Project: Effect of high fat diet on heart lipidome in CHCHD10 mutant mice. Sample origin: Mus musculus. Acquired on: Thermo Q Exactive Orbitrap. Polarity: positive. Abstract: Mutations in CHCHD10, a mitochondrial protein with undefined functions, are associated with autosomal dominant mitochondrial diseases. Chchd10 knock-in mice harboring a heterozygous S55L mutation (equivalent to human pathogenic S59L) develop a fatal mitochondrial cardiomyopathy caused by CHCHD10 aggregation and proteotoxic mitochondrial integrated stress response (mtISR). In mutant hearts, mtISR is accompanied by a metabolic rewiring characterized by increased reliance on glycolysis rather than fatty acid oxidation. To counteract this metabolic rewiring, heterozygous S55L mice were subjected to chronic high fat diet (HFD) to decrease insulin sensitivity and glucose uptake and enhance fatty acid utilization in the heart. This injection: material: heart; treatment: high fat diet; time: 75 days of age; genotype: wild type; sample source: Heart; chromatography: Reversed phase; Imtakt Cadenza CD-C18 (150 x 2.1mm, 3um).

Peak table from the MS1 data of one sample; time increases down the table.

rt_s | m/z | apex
1079 | 915.5981 | 3.4e6
1080 | 906.6053 | 7.3e6
1080 | 550.6275 | 5.6e6
1080 | 625.5194 | 3.8e6
1080 | 889.5804 | 3.6e6
1081 | 800.5556 | 4.9e6
1081 | 540.1600 | 6.1e5
1083 | 789.5213 | 2.1e6
1084 | 710.5601 | 6.3e6
1084 | 651.5339 | 3.4e6
1084 | 780.5915 | 3.0e6
1085 | 924.5980 | 6.1e6
1085 | 872.5526 | 5.2e6
1085 | 570.5473 | 3.1e6
1085 | 788.5154 | 2.6e6
1085 | 746.5673 | 1.4e6
1086 | 767.5771 | 4.6e6
1086 | 814.5308 | 4.4e6
1087 | 807.5716 | 2.6e6
1087 | 765.5272 | 1.3e6
1087 | 580.4941 | 8.8e5
1088 | 531.4074 | 1.6e6
1090 | 508.5816 | 7.1e6
1090 | 806.6042 | 5.2e6
1090 | 583.5082 | 3.5e6
1090 | 502.2920 | 1.7e6
1090 | 719.6054 | 1.4e6
1090 | 361.2731 | 9.7e5
1091 | 896.5991 | 2.8e6
1091 | 849.6176 | 1.6e6
1091 | 762.4840 | 6.3e5
1092 | 484.2820 | 1.4e6
1092 | 364.2606 | 1.3e6
1093 | 772.5246 | 6.7e6
1093 | 780.5527 | 5.6e6
1093 | 606.5090 | 1.7e6
1094 | 609.5235 | 3.4e6
1095 | 798.5405 | 4.0e6
1096 | 512.5304 | 4.1e6
1098 | 780.5887 | 3.5e6
1098 | 605.5493 | 3.4e6
1098 | 820.5819 | 2.5e6
1098 | 882.6056 | 1.9e6
1098 | 495.5262 | 1.9e6
1098 | 865.5787 | 1.9e6
1102 | 848.5549 | 3.1e6
1102 | 530.5411 | 2.3e6
1106 | 836.5318 | 6.0e6
1106 | 900.5947 | 4.7e6
1106 | 858.5952 | 2.6e6
1108 | 631.5656 | 3.3e6
1109 | 730.5385 | 3.4e6
1109 | 369.3514 | 2.4e6
1109 | 908.6224 | 2.4e6
1109 | 742.5737 | 1.6e6
1110 | 766.5711 | 1.2e6
1111 | 783.6377 | 7.0e6
1111 | 862.6308 | 3.8e6
1111 | 879.6568 | 3.1e6
1112 | 893.6724 | 5.7e6
1112 | 770.6045 | 4.8e6
1112 | 632.5234 | 2.7e6
1114 | 778.5724 | 7.1e6
1114 | 792.6723 | 3.7e6
1115 | 830.5078 | 2.6e6
1116 | 815.6237 | 7.2e6
1119 | 579.5352 | 3.5e6
1122 | 775.5458 | 1.9e6
1123 | 786.4600 | 4.6e6
1123 | 798.5966 | 3.3e6
1126 | 824.5541 | 5.7e6
1126 | 728.5559 | 3.3e6
1126 | 840.5706 | 2.1e6
1126 | 702.5434 | 1.8e6
1126 | 826.6229 | 1.6e6
1127 | 772.5239 | 4.0e6
1127 | 832.5828 | 3.6e6
1127 | 844.6513 | 1.2e6
1127 | 742.5725 | 1.0e6
1128 | 692.5211 | 5.1e6
1128 | 809.6495 | 4.5e6
1128 | 816.5743 | 2.2e6
1128 | 531.4077 | 1.9e6
1128 | 740.5228 | 1.8e6
1128 | 577.5186 | 1.7e6
1128 | 531.5481 | 1.3e6
1128 | 756.5495 | 9.9e5
1130 | 782.5688 | 6.1e6
1130 | 784.5837 | 4.5e6
1130 | 513.5366 | 3.2e6
1131 | 606.5093 | 5.6e5
1132 | 631.5657 | 3.3e6
1132 | 806.5099 | 3.0e6
1132 | 632.5678 | 2.2e6
1133 | 870.6744 | 4.4e6
1133 | 803.5764 | 1.3e6
1134 | 855.6575 | 3.5e6
1134 | 784.6638 | 1.6e6
1135 | 738.5438 | 5.3e6
1135 | 799.6298 | 2.3e6
1135 | 926.6083 | 1.7e6
1136 | 341.3040 | 1.7e6
1136 | 550.6273 | 6.3e5
1138 | 653.5495 | 2.6e6
1138 | 841.6357 | 2.1e6
1140 | 764.5597 | 5.3e6
1140 | 820.5807 | 1.1e6
1140 | 874.5726 | 1.1e6
1141 | 732.5534 | 1.6e6
1142 | 778.6492 | 2.4e6
1142 | 786.6748 | 2.0e6
1142 | 785.5847 | 1.4e6
1143 | 812.6786 | 7.2e6
1143 | 812.7174 | 3.4e6
1143 | 816.5489 | 1.8e6
1145 | 858.5966 | 5.3e6
1146 | 772.5765 | 5.0e6
1146 | 632.5234 | 9.0e5
1147 | 764.6162 | 2.6e6
1147 | 736.5737 | 1.6e6
1147 | 647.5032 | 9.8e5
1147 | 783.6383 | 9.5e5
1147 | 550.6277 | 9.3e5
1148 | 845.6748 | 2.9e6
1148 | 708.5565 | 2.0e6
1148 | 785.6507 | 7.4e5
1149 | 797.6548 | 2.8e6
1149 | 786.5394 | 1.7e6
1149 | 782.5089 | 1.3e6
1149 | 502.4981 | 1.1e6
1149 | 725.5297 | 8.8e5
1149 | 383.3306 | 4.2e5
1150 | 829.6782 | 6.8e6
1150 | 639.6395 | 4.8e5
1150 | 391.2840 | 4.4e5
1153 | 547.4720 | 2.0e6
1153 | 714.5416 | 2.0e6
1153 | 781.5715 | 5.4e5
1154 | 877.6769 | 4.8e6
1154 | 755.5667 | 3.7e6
1154 | 526.2929 | 2.7e6
1154 | 863.6660 | 1.4e6
1154 | 285.2419 | 4.9e5
1154 | 742.5750 | 4.4e5
1155 | 385.2734 | 2.7e6
1155 | 508.2820 | 2.7e6
1155 | 392.2920 | 2.4e6
1155 | 1004.7943 | 1.3e6
1155 | 641.5144 | 1.2e6
1155 | 790.5690 | 1.0e6
1155 | 727.5479 | 8.0e5
1156 | 814.5103 | 3.2e6
1156 | 774.5443 | 2.4e6
1156 | 611.5397 | 1.3e6
1156 | 548.4755 | 8.5e5
1157 | 888.6480 | 4.0e6
1159 | 838.5234 | 3.3e6
1159 | 808.6211 | 1.8e6
1161 | 876.5870 | 1.9e6
1161 | 586.5208 | 9.5e5
1162 | 339.2892 | 1.1e6
1163 | 767.6152 | 3.6e6
1163 | 804.6258 | 2.7e6
1163 | 690.5775 | 1.9e6
1163 | 601.5105 | 1.8e6
1163 | 1178.7613 | 1.7e6
1164 | 895.6916 | 3.8e6
1164 | 795.5102 | 2.5e6
1164 | 1161.7320 | 1.1e6
1164 | 1191.7662 | 4.6e5
1165 | 628.5529 | 8.8e5
1165 | 311.2581 | 4.7e5
1165 | 623.5047 | 4.3e5
1165 | 338.3416 | 3.6e5
1166 | 766.6111 | 6.8e6
1166 | 793.6318 | 2.9e6
1166 | 765.5649 | 2.1e6
1166 | 881.6767 | 2.0e6
1166 | 573.4880 | 1.8e6
1166 | 805.6276 | 1.2e6
1166 | 848.6509 | 9.3e5
1167 | 832.5221 | 3.6e6
1167 | 708.5564 | 1.1e6
1169 | 758.5684 | 5.2e6
1169 | 756.5820 | 2.2e6
1169 | 629.5508 | 1.8e6
1169 | 890.6614 | 9.8e5
1169 | 524.5771 | 9.2e5
1170 | 736.5760 | 1.3e6
1170 | 372.3188 | 1.2e6
1170 | 742.6119 | 1.0e6
1171 | 531.4074 | 2.4e6
1171 | 388.3418 | 6.2e5
1172 | 676.5263 | 4.1e6
1172 | 639.4968 | 2.8e6
1172 | 732.5523 | 2.4e6
1172 | 1186.7632 | 2.2e6
1172 | 655.4692 | 2.0e6
1172 | 848.2726 | 1.2e6
1172 | 361.2734 | 9.2e5
1172 | 391.2840 | 7.8e5
1173 | 716.5950 | 6.2e6
1173 | 748.5620 | 2.4e6
1173 | 708.5093 | 1.6e6
1173 | 707.4903 | 1.4e6
1174 | 918.6845 | 4.5e6
1174 | 736.5446 | 4.2e6
1174 | 611.5405 | 4.2e6
1174 | 723.5099 | 3.9e6
1174 | 827.6366 | 3.4e6
1174 | 738.5834 | 2.8e6
1174 | 484.2819 | 2.1e6
1174 | 960.7689 | 1.8e6
1174 | 392.2920 | 1.3e6
1176 | 774.5425 | 7.3e6
1176 | 502.2926 | 1.6e6
1177 | 800.5533 | 3.0e6
1177 | 749.5687 | 1.4e6
1177 | 846.6644 | 1.3e6
1177 | 805.5942 | 7.7e5
1178 | 826.6285 | 6.6e6
1179 | 473.3985 | 3.8e6
1181 | 768.5847 | 6.9e5
1182 | 788.7561 | 2.8e6
1182 | 490.4252 | 2.0e6
1184 | 826.5717 | 3.9e6
1184 | 788.4532 | 2.2e6
1184 | 540.5345 | 1.6e6
1185 | 781.6218 | 5.6e6
1185 | 742.6122 | 3.0e6
1185 | 844.6061 | 2.7e6
1185 | 773.5866 | 1.3e6
1186 | 704.5538 | 3.2e6
1187 | 890.6614 | 2.0e6
1188 | 815.7137 | 2.7e6
1188 | 625.5184 | 2.5e6
1188 | 833.6513 | 2.4e6
1188 | 795.6092 | 9.9e5
1188 | 551.6305 | 4.1e5
1189 | 655.5650 | 2.6e6
1189 | 806.6418 | 1.9e6
1190 | 790.5764 | 4.4e6
1190 | 818.5633 | 4.2e6
1190 | 868.6056 | 1.1e6
1190 | 829.6773 | 1.0e6
1192 | 515.4127 | 6.9e6
1192 | 532.4392 | 5.9e6
1192 | 916.7456 | 2.1e6
1192 | 734.6040 | 1.5e6
1192 | 587.5392 | 1.3e6
1192 | 644.5321 | 9.4e5
1192 | 745.6208 | 8.2e5
1192 | 834.5398 | 5.7e5
1192 | 392.2910 | 3.6e5
1193 | 750.5382 | 6.2e6
1193 | 798.6354 | 5.6e6
1193 | 641.5141 | 2.2e6
1193 | 313.2732 | 1.8e6
1193 | 643.5275 | 1.4e6
1193 | 735.5732 | 1.3e6
1193 | 775.6032 | 8.5e5
1193 | 385.2733 | 8.0e5
1193 | 803.5731 | 7.3e5
1194 | 534.5243 | 2.7e6
1194 | 559.5167 | 2.0e6
1194 | 816.5564 | 1.9e6
1194 | 610.6247 | 1.6e6
1194 | 807.5753 | 1.3e6
1194 | 679.4697 | 1.2e6
1194 | 863.6341 | 1.0e6
1194 | 596.5243 | 5.9e5
1194 | 872.6842 | 5.2e5
1194 | 736.5447 | 4.4e5
1195 | 807.6345 | 6.1e6
1195 | 846.6361 | 3.7e6
1195 | 852.5862 | 3.0e6
1195 | 552.5349 | 2.2e6
1195 | 834.6531 | 1.1e6
1195 | 687.5670 | 8.7e5
1195 | 732.6083 | 4.8e5
1196 | 689.5108 | 5.2e6
1196 | 663.4952 | 3.2e6
1196 | 667.5291 | 1.8e6
1196 | 665.5116 | 1.3e6
1196 | 581.5722 | 8.1e5
1196 | 282.2788 | 7.6e5
1196 | 575.4900 | 7.3e5
1196 | 876.6436 | 6.3e5
1196 | 869.6098 | 5.8e5
1196 | 574.5167 | 4.1e5
1196 | 612.1827 | 3.9e5
1196 | 536.1650 | 3.5e5
1197 | 804.5891 | 6.1e6
1197 | 852.6464 | 5.6e6
1197 | 705.4854 | 2.2e6
1197 | 736.5865 | 2.0e6
1197 | 724.5633 | 1.5e6
1197 | 798.5399 | 1.3e6
1197 | 584.5611 | 1.3e6
1197 | 860.6132 | 9.5e5
1197 | 560.5202 | 7.9e5
1197 | 775.5462 | 6.6e5
1197 | 596.6086 | 6.1e5
1197 | 582.5937 | 5.4e5
1197 | 627.5343 | 4.9e5
1197 | 595.5876 | 4.9e5
1197 | 606.5425 | 4.2e5
1197 | 943.7205 | 3.9e5
1197 | 653.5488 | 3.6e5
1199 | 849.5980 | 1.4e6
1199 | 791.5404 | 8.7e5
1199 | 828.5731 | 5.9e5
1199 | 928.7396 | 4.7e5
1199 | 721.5926 | 4.3e5
1199 | 871.6569 | 4.2e5
1199 | 520.5089 | 4.1e5
1199 | 921.5914 | 3.3e5
1200 | 827.6186 | 1.3e6
1200 | 832.5829 | 9.2e5
1200 | 858.5984 | 7.7e5
1200 | 866.5814 | 5.5e5
1200 | 914.7240 | 5.2e5
1200 | 865.5726 | 5.0e5
1200 | 768.6259 | 5.0e5
1200 | 895.5744 | 4.9e5
1201 | 808.5835 | 7.1e6
1201 | 704.5948 | 2.0e6
1201 | 622.5406 | 1.3e6
1201 | 780.6256 | 1.2e6
1201 | 560.5398 | 1.1e6
1201 | 766.5368 | 6.9e5
1201 | 830.5654 | 6.2e5
1201 | 790.5639 | 4.7e5
1201 | 929.7414 | 4.5e5
1201 | 638.5577 | 3.4e5
1201 | 717.5919 | 2.9e5
1202 | 731.5770 | 3.8e6
1202 | 1155.8000 | 1.3e6
1202 | 608.5250 | 1.1e6
1202 | 578.5506 | 1.0e6
1202 | 822.5402 | 9.2e5
1202 | 731.6078 | 8.2e5
1202 | 715.5274 | 6.3e5
1202 | 771.6372 | 3.8e5
1203 | 710.5710 | 4.2e6
1203 | 816.5243 | 1.8e6
1203 | 890.6624 | 1.5e6
1203 | 879.6975 | 5.7e5
1203 | 990.7433 | 5.0e5
1203 | 573.4878 | 4.0e5
1203 | 387.2891 | 3.3e5
1204 | 874.6674 | 4.1e6
1204 | 742.5364 | 9.1e5
1204 | 540.5342 | 8.6e5
1204 | 637.5559 | 8.3e5
1204 | 855.6577 | 5.7e5
1204 | 670.5611 | 5.3e5
1204 | 731.4998 | 3.7e5
1204 | 510.2975 | 3.3e5
1204 | 613.4804 | 2.9e5
1206 | 793.6135 | 3.5e6
1206 | 822.5993 | 3.0e6
1206 | 751.5632 | 8.7e5
1206 | 663.5735 | 3.5e5
1206 | 806.5089 | 3.0e5
1207 | 605.5509 | 2.4e6
1207 | 600.5067 | 1.4e6
1207 | 784.5266 | 1.0e6
1207 | 912.7429 | 3.5e5
1207 | 898.7287 | 3.2e5
1208 | 932.7029 | 1.2e6
1208 | 730.6101 | 1.0e6
1208 | 964.7307 | 7.9e5
1208 | 1134.7869 | 5.2e5
1209 | 756.5827 | 1.6e6
1209 | 1181.7789 | 5.2e5
1209 | 648.5556 | 4.2e5
1209 | 986.7089 | 3.7e5
1209 | 551.6314 | 3.4e5
1209 | 833.6553 | 3.3e5
1209 | 834.5386 | 3.2e5
1210 | 853.6783 | 2.8e6
1210 | 843.6563 | 9.9e5
1210 | 1163.7496 | 8.6e5
1210 | 716.5588 | 6.5e5
1210 | 954.6850 | 5.8e5
1210 | 878.6619 | 5.4e5
1210 | 886.6287 | 4.3e5
1210 | 491.4287 | 3.1e5
1211 | 766.5749 | 4.1e6
1211 | 824.6125 | 3.1e6
1211 | 337.2733 | 3.0e6
1211 | 792.5894 | 1.3e6
1211 | 817.5550 | 6.6e5
1211 | 424.4142 | 4.3e5
1213 | 776.6157 | 7.1e6
1213 | 783.6330 | 1.2e6
1213 | 1130.7520 | 7.8e5
1213 | 365.3047 | 7.4e5
1213 | 835.6651 | 6.0e5
